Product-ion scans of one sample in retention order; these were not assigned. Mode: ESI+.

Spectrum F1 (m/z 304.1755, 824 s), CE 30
<peaks>
55.2596 <9999>
58.5490 <9228>
78.3896 <9760>
84.2167 <8686>
120.7487 <8305>
</peaks>

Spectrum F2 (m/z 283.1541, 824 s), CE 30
<peaks>
57.3303 <8529>
59.3307 <8564>
66.1457 <8988>
86.7427 <9599>
199.5014 <9999>
</peaks>

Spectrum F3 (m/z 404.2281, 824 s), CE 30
<peaks>
88.1119 <9999>
148.9761 <4091>
160.0372 <4533>
187.0033 <4211>
229.1488 <3916>
304.2934 <4135>
</peaks>

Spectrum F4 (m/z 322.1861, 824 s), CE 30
<peaks>
65.3765 <9999>
109.8850 <9076>
173.2904 <9726>
</peaks>

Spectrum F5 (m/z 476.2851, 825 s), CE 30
<peaks>
73.9859 <7782>
136.0085 <7846>
162.1616 <8197>
308.2480 <9999>
</peaks>

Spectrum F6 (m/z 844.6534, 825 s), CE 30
<peaks>
184.0730 <9999>
786.5932 <863>
</peaks>

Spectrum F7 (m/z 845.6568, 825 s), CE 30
<peaks>
99.8920 <342>
146.9818 <8041>
154.9675 <363>
184.0733 <9999>
185.0772 <1211>
359.6643 <314>
386.2016 <326>
641.5510 <2456>
663.5327 <9740>
663.6681 <663>
787.5188 <3393>
</peaks>

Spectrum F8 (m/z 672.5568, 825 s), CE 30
<peaks>
78.0041 <9926>
81.4858 <9638>
109.0291 <9950>
111.2505 <9701>
274.8002 <9594>
283.6833 <9999>
</peaks>

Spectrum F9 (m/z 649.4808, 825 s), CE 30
<peaks>
90.2167 <1882>
96.2778 <1723>
112.2654 <1710>
114.5208 <2099>
183.5205 <1979>
192.2500 <1902>
649.4733 <9999>
</peaks>

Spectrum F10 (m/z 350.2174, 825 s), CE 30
<peaks>
53.1126 <9403>
154.7821 <8725>
297.3676 <8988>
305.6552 <8153>
338.9221 <9999>
</peaks>

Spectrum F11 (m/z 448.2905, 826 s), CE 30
<peaks>
88.1119 <9999>
96.1983 <5244>
124.4929 <5595>
235.5364 <4975>
286.5790 <5024>
</peaks>

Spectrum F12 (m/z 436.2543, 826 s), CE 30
<peaks>
149.0238 <9999>
213.7583 <4038>
224.7490 <3440>
258.9218 <3667>
</peaks>

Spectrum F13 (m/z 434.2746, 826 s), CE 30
<peaks>
52.3565 <8847>
86.5842 <9999>
88.1128 <9750>
97.0646 <8344>
</peaks>

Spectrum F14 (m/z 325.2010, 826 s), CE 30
<peaks>
104.6113 <7133>
117.6602 <6952>
123.0814 <9999>
</peaks>

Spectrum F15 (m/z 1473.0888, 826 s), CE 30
<peaks>
275.6566 <9965>
572.8223 <9999>
</peaks>

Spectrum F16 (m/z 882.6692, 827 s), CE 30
<peaks>
184.0732 <9999>
824.6162 <710>
</peaks>

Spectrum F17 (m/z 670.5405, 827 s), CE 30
<peaks>
74.0922 <9843>
83.1081 <8905>
93.1764 <9999>
101.8037 <9257>
167.4526 <8427>
374.8599 <9198>
</peaks>

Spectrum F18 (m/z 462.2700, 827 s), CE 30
<peaks>
57.5685 <9999>
68.1128 <9452>
68.1378 <9013>
72.8249 <7587>
85.2916 <9398>
113.0090 <8969>
126.3638 <8080>
315.2485 <9149>
</peaks>

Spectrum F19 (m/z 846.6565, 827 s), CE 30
<peaks>
146.9817 <9438>
184.0730 <1544>
491.2512 <407>
641.5501 <2292>
663.5322 <9999>
664.5350 <1276>
787.5236 <3706>
788.5279 <420>
</peaks>

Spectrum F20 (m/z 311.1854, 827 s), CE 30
<peaks>
165.9208 <8988>
204.3471 <9999>
251.5030 <9242>
</peaks>

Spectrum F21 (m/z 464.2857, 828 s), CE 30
<peaks>
229.9832 <9486>
240.7525 <9999>
248.2440 <9760>
276.7066 <9843>
</peaks>

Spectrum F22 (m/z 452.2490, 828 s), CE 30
<peaks>
54.8448 <6713>
55.1818 <6699>
56.5271 <6528>
59.7635 <6928>
89.0595 <9999>
100.6004 <7792>
128.9642 <6767>
311.7828 <7929>
</peaks>

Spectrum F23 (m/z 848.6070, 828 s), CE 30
<peaks>
146.9816 <1739>
184.0732 <9999>
350.8364 <310>
663.5356 <370>
664.5398 <864>
665.5413 <1415>
789.5335 <923>
848.6033 <398>
</peaks>

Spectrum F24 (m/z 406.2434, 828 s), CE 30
<peaks>
57.5558 <9999>
58.5395 <9447>
</peaks>

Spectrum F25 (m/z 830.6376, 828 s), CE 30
<peaks>
119.0245 <1282>
170.0574 <2055>
182.8598 <1411>
184.0737 <3464>
525.0065 <1377>
603.5328 <9999>
</peaks>

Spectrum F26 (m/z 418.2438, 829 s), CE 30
<peaks>
65.0819 <8861>
79.1826 <8803>
80.3795 <9999>
88.1124 <9135>
108.8051 <8393>
121.5386 <8344>
126.4044 <8373>
</peaks>

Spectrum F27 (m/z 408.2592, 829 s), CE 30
<peaks>
60.5511 <9989>
160.6049 <9999>
342.1788 <9491>
</peaks>

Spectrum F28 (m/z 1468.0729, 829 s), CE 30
<peaks>
184.0728 <539>
307.2978 <622>
313.9279 <505>
325.0106 <534>
359.2588 <4509>
360.2643 <1288>
376.1473 <650>
390.8969 <637>
392.2930 <1498>
569.4802 <582>
577.5180 <9999>
578.5223 <7079>
1075.2598 <606>
</peaks>

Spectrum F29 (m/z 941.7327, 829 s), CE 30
<peaks>
174.0401 <717>
184.0733 <9999>
210.7574 <643>
268.2636 <787>
281.7627 <684>
282.0738 <800>
300.0840 <1167>
458.6518 <637>
528.3343 <899>
624.5938 <2228>
794.9862 <668>
824.6105 <805>
</peaks>

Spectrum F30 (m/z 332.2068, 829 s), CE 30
<peaks>
76.9638 <9999>
80.2439 <8817>
87.8016 <8422>
92.3916 <8612>
147.8864 <9506>
181.4010 <8608>
194.5080 <9638>
310.0535 <9765>
</peaks>

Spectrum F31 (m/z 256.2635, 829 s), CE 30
<peaks>
112.8731 <1711>
193.1237 <1654>
237.9371 <1468>
256.2639 <9999>
</peaks>

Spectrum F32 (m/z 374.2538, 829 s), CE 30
<peaks>
55.2890 <9120>
65.3080 <9037>
134.2977 <9999>
158.4228 <9164>
</peaks>

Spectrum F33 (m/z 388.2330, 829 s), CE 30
<peaks>
88.1120 <9999>
193.0172 <5698>
206.9384 <5346>
221.8771 <4919>
</peaks>

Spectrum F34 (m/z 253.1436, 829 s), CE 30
<peaks>
66.6923 <8686>
72.0201 <9110>
79.7267 <8544>
90.9282 <8559>
112.5170 <9672>
157.6214 <9999>
251.0955 <8695>
</peaks>

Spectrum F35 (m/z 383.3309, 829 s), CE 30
<peaks>
61.0928 <2303>
84.9938 <1941>
177.9723 <2204>
383.3299 <9999>
</peaks>

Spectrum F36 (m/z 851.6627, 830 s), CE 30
<peaks>
102.1276 <9999>
184.0737 <3828>
332.8134 <1659>
643.9099 <1869>
</peaks>

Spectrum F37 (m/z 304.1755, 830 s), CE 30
<peaks>
76.8763 <9247>
88.5519 <9311>
101.4387 <9999>
</peaks>

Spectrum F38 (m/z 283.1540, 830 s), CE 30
<peaks>
55.7114 <9999>
66.5479 <9794>
72.0729 <8188>
79.1556 <7875>
104.0093 <8603>
123.0798 <8842>
</peaks>

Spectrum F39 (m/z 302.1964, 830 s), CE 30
<peaks>
154.4972 <9999>
</peaks>

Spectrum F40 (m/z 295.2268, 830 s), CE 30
<peaks>
60.0965 <9999>
176.1474 <5917>
</peaks>

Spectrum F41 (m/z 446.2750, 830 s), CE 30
<peaks>
50.0328 <6733>
80.0871 <5810>
88.1118 <9999>
194.9364 <5737>
</peaks>

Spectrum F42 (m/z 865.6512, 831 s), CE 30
<peaks>
101.0620 <3452>
184.0732 <9608>
262.0505 <3337>
368.3538 <9999>
370.8051 <3269>
598.4998 <3430>
758.3291 <3335>
851.7192 <3369>
865.6507 <5634>
</peaks>

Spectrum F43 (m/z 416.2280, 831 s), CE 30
<peaks>
67.0040 <9677>
151.2556 <9999>
163.0820 <9525>
167.1412 <8695>
358.5115 <9447>
</peaks>

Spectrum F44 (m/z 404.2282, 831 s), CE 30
<peaks>
54.3916 <8095>
74.0409 <8788>
119.1869 <7553>
162.2562 <9999>
388.8836 <8173>
</peaks>

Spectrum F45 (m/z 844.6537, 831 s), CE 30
<peaks>
184.0732 <9999>
786.5975 <650>
</peaks>

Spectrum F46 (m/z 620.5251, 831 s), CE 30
<peaks>
97.7390 <9872>
184.0723 <9999>
439.5334 <7953>
464.6967 <9804>
</peaks>

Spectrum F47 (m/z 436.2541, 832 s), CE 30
<peaks>
71.0855 <2737>
149.0233 <9999>
181.1169 <2597>
205.8361 <2976>
374.4145 <2705>
</peaks>

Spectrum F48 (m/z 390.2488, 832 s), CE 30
<peaks>
70.0706 <1164>
88.1115 <1273>
138.9868 <1025>
149.0229 <9999>
308.0909 <1306>
</peaks>

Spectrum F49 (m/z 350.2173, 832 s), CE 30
<peaks>
54.9351 <9999>
128.4383 <9355>
</peaks>

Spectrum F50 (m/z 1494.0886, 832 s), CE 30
<peaks>
159.1169 <601>
184.0728 <5434>
201.1650 <445>
265.2536 <926>
359.2576 <4941>
360.2630 <1460>
392.2923 <1811>
603.5338 <9999>
603.6472 <652>
604.5392 <7065>
1052.3148 <458>
1226.3235 <480>
</peaks>

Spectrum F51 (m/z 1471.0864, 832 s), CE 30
<peaks>
184.0730 <4128>
282.2365 <2289>
359.2569 <5058>
431.7822 <2612>
577.5179 <4543>
578.5211 <9999>
579.5263 <6777>
884.4763 <2788>
</peaks>

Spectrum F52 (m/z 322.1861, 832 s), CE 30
<peaks>
75.2686 <9223>
96.4456 <8642>
107.9397 <8720>
110.4268 <9462>
134.1247 <8759>
184.5704 <9999>
</peaks>

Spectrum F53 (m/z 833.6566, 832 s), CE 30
<peaks>
146.9822 <1036>
184.0731 <9999>
185.0765 <1180>
636.2668 <430>
651.5313 <1483>
775.6058 <791>
</peaks>

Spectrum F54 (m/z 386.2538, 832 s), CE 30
<peaks>
119.6283 <9999>
</peaks>

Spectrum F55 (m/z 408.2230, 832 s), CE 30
<peaks>
78.2421 <7602>
83.0446 <9999>
91.5771 <8134>
98.4464 <7182>
110.3257 <8671>
274.9915 <7592>
345.5106 <8276>
379.1768 <8837>
399.5855 <7685>
</peaks>

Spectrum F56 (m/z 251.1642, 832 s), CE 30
<peaks>
52.8981 <6767>
69.8801 <8193>
71.1047 <7919>
82.0826 <7133>
110.0960 <7914>
122.9197 <7006>
123.0811 <9359>
124.1413 <6889>
125.9746 <8002>
145.8785 <9999>
147.8840 <7944>
168.1412 <7597>
180.8425 <6816>
206.0454 <7778>
</peaks>

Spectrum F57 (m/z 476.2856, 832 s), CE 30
<peaks>
52.4494 <8564>
57.9548 <9462>
73.4382 <7885>
104.5604 <8935>
311.3655 <9999>
</peaks>

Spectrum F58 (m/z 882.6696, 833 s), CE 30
<peaks>
184.0731 <9999>
223.8440 <595>
279.3339 <589>
327.6781 <580>
824.6163 <1104>
</peaks>

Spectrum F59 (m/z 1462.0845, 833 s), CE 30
<peaks>
265.2537 <748>
339.2880 <313>
577.5190 <8554>
578.5220 <632>
603.4084 <313>
603.5349 <9999>
604.5398 <876>
</peaks>

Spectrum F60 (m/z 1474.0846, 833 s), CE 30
<peaks>
209.1642 <1371>
285.2281 <1660>
519.8767 <1567>
577.5192 <9999>
578.5217 <5146>
615.5395 <8944>
616.5386 <8383>
810.8472 <1417>
</peaks>

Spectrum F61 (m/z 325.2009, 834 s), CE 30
<peaks>
63.7013 <9916>
73.4143 <9184>
147.6996 <9950>
181.4276 <8564>
213.8074 <9999>
219.9445 <9335>
267.6623 <8495>
</peaks>

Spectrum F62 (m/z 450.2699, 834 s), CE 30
<peaks>
54.4133 <9574>
91.8514 <8730>
100.5878 <8525>
230.9363 <9999>
255.4891 <7817>
</peaks>

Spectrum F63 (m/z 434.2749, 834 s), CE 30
<peaks>
50.6257 <8451>
79.3513 <9154>
124.8758 <8827>
170.8674 <9999>
237.3919 <8481>
</peaks>

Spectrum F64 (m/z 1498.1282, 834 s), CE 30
<peaks>
184.0730 <9999>
185.0781 <464>
246.0553 <372>
355.3210 <973>
446.5288 <454>
577.5198 <4296>
578.5226 <543>
639.5342 <3769>
640.5435 <397>
748.5889 <623>
749.5908 <399>
823.8383 <354>
976.5925 <402>
1485.3478 <341>
</peaks>

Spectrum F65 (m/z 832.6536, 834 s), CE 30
<peaks>
184.0732 <9999>
774.5992 <745>
</peaks>

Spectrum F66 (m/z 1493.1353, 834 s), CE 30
<peaks>
184.0732 <9999>
185.0768 <630>
603.5354 <843>
774.5975 <533>
775.6141 <416>
</peaks>

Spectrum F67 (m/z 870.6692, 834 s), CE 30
<peaks>
133.1653 <1103>
165.0155 <1148>
184.0729 <9999>
405.8336 <1113>
</peaks>

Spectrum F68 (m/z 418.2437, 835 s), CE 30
<peaks>
54.5441 <9428>
59.4507 <9189>
59.8624 <9647>
62.8247 <8896>
199.9033 <9999>
413.6085 <9237>
</peaks>

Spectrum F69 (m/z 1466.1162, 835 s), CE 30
<peaks>
184.0732 <9999>
241.1049 <517>
300.3076 <434>
578.5210 <1120>
579.5250 <899>
603.5440 <432>
604.5373 <1127>
605.5384 <859>
748.5883 <1739>
972.0807 <494>
</peaks>

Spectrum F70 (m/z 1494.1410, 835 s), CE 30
<peaks>
184.0732 <9999>
185.0762 <1184>
359.2584 <1075>
392.2908 <438>
603.5348 <3252>
604.5361 <330>
775.6042 <509>
776.6107 <321>
</peaks>

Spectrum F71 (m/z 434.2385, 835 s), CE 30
<peaks>
75.2565 <9999>
105.4461 <9076>
222.2063 <9799>
</peaks>

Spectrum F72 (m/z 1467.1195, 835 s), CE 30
<peaks>
184.0732 <9999>
185.0765 <633>
259.8333 <520>
577.5213 <1726>
748.5924 <665>
1037.8652 <662>
1269.5552 <536>
</peaks>

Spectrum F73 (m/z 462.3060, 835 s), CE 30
<peaks>
88.1116 <9999>
116.8521 <6157>
183.1617 <6742>
376.2921 <7245>
425.2183 <7612>
</peaks>

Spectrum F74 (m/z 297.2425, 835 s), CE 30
<peaks>
73.3363 <8837>
86.2617 <9999>
109.1015 <9667>
200.6838 <9120>
215.1432 <8647>
251.1824 <9838>
271.6605 <9828>
</peaks>

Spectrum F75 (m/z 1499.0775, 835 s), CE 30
<peaks>
184.0733 <9999>
218.8806 <832>
355.3203 <1507>
577.5183 <3923>
578.5223 <3567>
603.5319 <1431>
615.5408 <992>
639.5339 <3193>
640.5381 <2524>
966.6976 <933>
</peaks>

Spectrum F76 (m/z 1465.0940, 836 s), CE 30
<peaks>
171.1620 <1244>
184.0741 <5991>
265.2531 <1442>
407.2745 <1377>
495.0306 <1186>
577.5187 <6791>
578.5196 <9657>
579.5259 <5405>
580.5283 <2228>
595.2783 <1266>
603.5355 <5776>
604.5374 <9999>
605.5430 <8871>
606.5469 <1671>
</peaks>

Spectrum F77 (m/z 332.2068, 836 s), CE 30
<peaks>
65.2117 <9999>
151.9082 <8202>
196.5681 <9564>
</peaks>

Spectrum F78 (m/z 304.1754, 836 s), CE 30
<peaks>
54.9018 <7836>
73.9606 <7895>
182.2305 <7441>
215.1328 <9999>
</peaks>

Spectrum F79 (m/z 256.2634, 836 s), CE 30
<peaks>
85.9901 <1222>
188.9276 <1197>
202.8584 <1300>
212.7831 <1199>
256.2640 <9999>
</peaks>

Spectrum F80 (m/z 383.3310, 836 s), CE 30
<peaks>
54.2096 <2505>
78.2969 <2600>
187.9615 <2229>
383.3305 <9999>
</peaks>

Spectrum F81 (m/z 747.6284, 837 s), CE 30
<peaks>
184.0732 <9999>
606.5443 <688>
</peaks>

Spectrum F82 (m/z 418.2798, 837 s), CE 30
<peaks>
127.5208 <8085>
157.6611 <9999>
</peaks>

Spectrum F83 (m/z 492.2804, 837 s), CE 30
<peaks>
127.1272 <8363>
254.8180 <9999>
306.7605 <8544>
346.3225 <8720>
</peaks>

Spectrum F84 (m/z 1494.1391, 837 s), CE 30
<peaks>
174.8182 <370>
184.0731 <9999>
185.0768 <1448>
359.2578 <455>
549.7900 <335>
603.5314 <1782>
604.5355 <854>
775.5994 <517>
</peaks>

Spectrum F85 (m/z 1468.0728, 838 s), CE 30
<peaks>
154.1446 <4206>
164.1771 <3913>
184.0726 <9999>
462.0057 <4904>
577.5200 <7133>
578.5317 <8329>
1228.1852 <4077>
</peaks>

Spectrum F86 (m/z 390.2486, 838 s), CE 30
<peaks>
63.2200 <1273>
68.1909 <1405>
149.0227 <9999>
156.5234 <1175>
</peaks>

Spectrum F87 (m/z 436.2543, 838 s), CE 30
<peaks>
74.0584 <2074>
89.1044 <2318>
125.1241 <2463>
149.0234 <9999>
167.0348 <2741>
335.4073 <2837>
</peaks>

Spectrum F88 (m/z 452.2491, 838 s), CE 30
<peaks>
58.0732 <9027>
58.2494 <9999>
</peaks>

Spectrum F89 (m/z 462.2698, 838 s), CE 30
<peaks>
82.6910 <8471>
87.7111 <9999>
</peaks>

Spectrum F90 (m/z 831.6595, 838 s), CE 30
<peaks>
88.1120 <792>
136.9741 <353>
184.0731 <9999>
316.7798 <358>
324.9604 <313>
603.5349 <1883>
604.5374 <357>
655.6166 <354>
774.5864 <733>
</peaks>

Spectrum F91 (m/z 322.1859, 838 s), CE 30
<peaks>
59.7808 <8124>
73.8289 <8310>
77.9988 <9613>
91.5660 <8647>
102.5778 <9110>
222.7312 <9999>
255.6522 <9301>
</peaks>

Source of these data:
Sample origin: Caenorhabditis elegans
Mass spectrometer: Thermo Orbitrap ID-X Tribrid
Sample: material: whole worms (day 1 adults); medium: NGM plates with OP50, 51 mM NaCl; method: positive mode lipidomics, C18; time: day 1 adult; genotype: wild type; sample source: C.Elegans tissue
Title: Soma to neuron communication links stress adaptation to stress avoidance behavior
